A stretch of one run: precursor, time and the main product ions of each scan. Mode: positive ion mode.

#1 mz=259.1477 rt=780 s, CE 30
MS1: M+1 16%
215.679 (76), 215.655 (146), 159.361 (47), 154.969 (999), 123.508 (41), 103.161 (47), 100.515 (42), 62.982 (65), 50.694 (48)

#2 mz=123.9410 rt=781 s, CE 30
80.049 (999)

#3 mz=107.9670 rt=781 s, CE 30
80.050 (999), 61.908 (988)

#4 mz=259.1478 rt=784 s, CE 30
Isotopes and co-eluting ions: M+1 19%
218.253 (205), 154.970 (999), 84.379 (59), 62.982 (60)

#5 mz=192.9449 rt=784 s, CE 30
107.967 (999)

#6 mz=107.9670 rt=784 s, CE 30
92.926 (671), 85.233 (857), 80.050 (999)

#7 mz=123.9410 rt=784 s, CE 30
80.050 (999)

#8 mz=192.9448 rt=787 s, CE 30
107.967 (999)

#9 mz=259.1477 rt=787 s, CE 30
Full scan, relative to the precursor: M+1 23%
154.969 (999), 143.992 (51), 136.348 (52), 124.382 (57), 102.340 (46)

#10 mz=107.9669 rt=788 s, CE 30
80.050 (972), 76.836 (999), 72.589 (983), 58.443 (840), 52.502 (682)

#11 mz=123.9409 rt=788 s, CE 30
96.044 (999)

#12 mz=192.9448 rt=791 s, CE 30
107.967 (999)

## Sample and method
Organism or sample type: Arabidopsis thaliana
MS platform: Thermo Q Exactive HF hybrid Orbitrap
Run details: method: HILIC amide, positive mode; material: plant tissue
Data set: Arabidopsis Nit1 knockout metabolomics
Repository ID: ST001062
